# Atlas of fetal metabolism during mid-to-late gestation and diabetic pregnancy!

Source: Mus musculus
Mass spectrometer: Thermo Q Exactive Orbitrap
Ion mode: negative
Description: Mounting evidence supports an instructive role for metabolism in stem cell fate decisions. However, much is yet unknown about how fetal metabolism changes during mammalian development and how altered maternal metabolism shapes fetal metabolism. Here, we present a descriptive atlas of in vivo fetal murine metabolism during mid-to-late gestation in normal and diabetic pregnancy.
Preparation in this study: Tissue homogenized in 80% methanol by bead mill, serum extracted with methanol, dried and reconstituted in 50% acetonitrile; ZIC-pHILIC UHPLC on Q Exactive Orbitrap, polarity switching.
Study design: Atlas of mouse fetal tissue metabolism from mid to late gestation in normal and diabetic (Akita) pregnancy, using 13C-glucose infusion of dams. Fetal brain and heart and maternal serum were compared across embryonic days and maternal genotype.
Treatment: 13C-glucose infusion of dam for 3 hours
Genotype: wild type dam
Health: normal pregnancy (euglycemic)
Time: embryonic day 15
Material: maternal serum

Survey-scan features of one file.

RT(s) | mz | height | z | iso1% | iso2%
1005 | 260.8787 | 1.0e7 | 1 | 2 | 14
1005 | 200.9405 | 5.0e6 | 1 | 2 | 7
1005 | 342.8239 | 4.3e6 | 1 | 4 | 21
1005 | 156.9505 | 3.4e6 | 1 | 1 | 7
1005 | 304.8684 | 3.2e6 | 1 | 4 | 15
1005 | 382.8164 | 2.2e6 | 1 | 4 | 20
1005 | 404.8241 | 1.1e6 | 1 | 6 | 20
1005 | 426.8059 | 8.2e5 | - | - | -
1005 | 161.9560 | 6.8e5 | - | - | -
1005 | 548.7436 | 5.3e5 | - | - | -
1009 | 116.9580 | 3.6e7 | 1 | 1 | 7
1009 | 220.8860 | 2.4e7 | 1 | 2 | 14
1009 | 160.9478 | 1.4e7 | 1 | 2 | 7
1009 | 198.9039 | 1.0e7 | 1 | 2 | 14
1009 | 236.8600 | 6.9e6 | 1 | 2 | 21
1009 | 154.9139 | 6.7e6 | 1 | 1 | 13
1009 | 276.8525 | 4.6e6 | 1 | 3 | 21
1009 | 320.8421 | 3.3e6 | 1 | 4 | 20
1009 | 139.9739 | 2.6e6 | - | - | -
1009 | 358.7980 | 1.7e6 | - | - | -
1009 | 282.8865 | 1.5e6 | 1 | 4 | 13
1009 | 216.9145 | 1.5e6 | - | - | -
1009 | 464.7615 | 1.4e6 | 1 | 5 | 27
1009 | 260.9046 | 1.2e6 | - | - | -
1009 | 298.8603 | 1.2e6 | - | - | -
1009 | 398.7901 | 1.1e6 | - | - | -
1009 | 420.7981 | 9.4e5 | - | - | -
1009 | 442.7798 | 7.1e5 | - | - | -
1009 | 238.8966 | 6.7e5 | - | - | -
1009 | 292.8266 | 6.1e5 | - | - | -
1009 | 480.7354 | 6.1e5 | - | - | -
1009 | 172.9245 | 4.9e5 | - | - | -
1009 | 254.8706 | 4.7e5 | - | - | -
1012 | 72.9682 | 8.9e6 | - | - | -
1012 | 95.9841 | 2.2e6 | - | - | -
1012 | 336.8161 | 1.1e6 | - | - | -
1012 | 74.9663 | 6.4e5 | - | - | -
1022 | 100.9840 | 1.5e7 | - | - | -
1029 | 140.9765 | 1.9e6 | - | - | -
1084 | 94.9915 | 5.5e5 | - | - | -
1109 | 94.9915 | 5.8e5 | - | - | -
1195 | 94.9915 | 6.4e5 | - | - | -
1210 | 94.9914 | 6.1e5 | - | - | -
1220 | 100.9840 | 2.6e6 | - | - | -
1220 | 334.8949 | 5.6e5 | 1 | 4 | 3
1223 | 228.9307 | 1.1e6 | 1 | 3 | 2
1223 | 294.9025 | 6.4e5 | - | - | -
1223 | 400.8663 | 4.7e5 | 1 | 5 | 3
1231 | 100.9840 | 2.6e6 | - | - | -
1248 | 94.9914 | 6.3e5 | - | - | -
1266 | 94.9915 | 6.9e5 | - | - | -
1276 | 220.8859 | 5.4e5 | 1 | 2 | 13
1305 | 94.9915 | 7.3e5 | - | - | -
1322 | 94.9914 | 7.8e5 | - | - | -
1332 | 166.0528 | 1.1e6 | - | - | -
1370 | 172.9565 | 7.4e5 | - | - | -
1376 | 166.0528 | 1.6e6 | - | - | -
1387 | 94.9791 | 2.3e6 | - | - | -
1403 | 166.0528 | 2.0e6 | - | - | -
1478 | 166.0528 | 1.9e6 | - | - | -
1514 | 166.0528 | 2.0e6 | - | - | -
1531 | 166.0528 | 2.2e6 | - | - | -
1552 | 166.0528 | 2.3e6 | - | - | -
